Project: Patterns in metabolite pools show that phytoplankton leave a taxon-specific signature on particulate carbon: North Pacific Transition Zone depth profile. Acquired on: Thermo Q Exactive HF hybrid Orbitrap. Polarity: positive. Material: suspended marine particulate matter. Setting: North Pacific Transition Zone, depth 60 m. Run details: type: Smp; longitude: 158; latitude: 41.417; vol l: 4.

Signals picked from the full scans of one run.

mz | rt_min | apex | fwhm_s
124.041 | 14.37 | 4.3e6 | 200
181.031 | 14.37 | 3.6e6 | 199
353.936 | 14.37 | 3.3e6 | 122
101.071 | 14.37 | 2.7e6 | 4
74.097 | 14.37 | 2.6e6 | 4
112.087 | 14.37 | 1.8e6 | 198
124.087 | 14.37 | 1.6e6 | 4
151.035 | 14.37 | 1.5e6 | 201
61.040 | 14.37 | 1.4e6 | 14
82.014 | 14.37 | 1.3e6 | 14
111.092 | 14.37 | 1.3e6 | 4
126.103 | 14.37 | 1.2e6 | 4
90.092 | 14.37 | 1.1e6 | 107
183.028 | 14.37 | 9.5e5 | 199
97.076 | 14.37 | 9.3e5 | 4
97.992 | 14.37 | 8.9e5 | 163
103.087 | 14.37 | 7.5e5 | 4
129.102 | 14.37 | 7.4e5 | 4
88.076 | 14.37 | 7.0e5 | 21
117.066 | 14.37 | 7.0e5 | 4
98.072 | 14.37 | 6.9e5 | 4
126.066 | 14.37 | 6.8e5 | 8
125.071 | 14.37 | 6.7e5 | 204
104.071 | 14.37 | 6.4e5 | 10
102.067 | 14.37 | 6.4e5 | 4
99.056 | 14.37 | 6.3e5 | 5
85.077 | 14.37 | 5.8e5 | 5
194.118 | 14.37 | 5.8e5 | 42
186.124 | 14.37 | 5.6e5 | 201
113.071 | 14.37 | 5.5e5 | 4
75.056 | 14.37 | 5.5e5 | 4
109.076 | 14.37 | 4.6e5 | 4
142.098 | 14.37 | 4.4e5 | 4
89.071 | 14.37 | 4.1e5 | 4
140.082 | 14.37 | 4.1e5 | 4
127.087 | 14.37 | 4.0e5 | 4
113.108 | 14.37 | 3.8e5 | 4
128.082 | 14.37 | 3.8e5 | 4
111.056 | 14.37 | 3.7e5 | 33
131.082 | 14.37 | 3.1e5 | 4
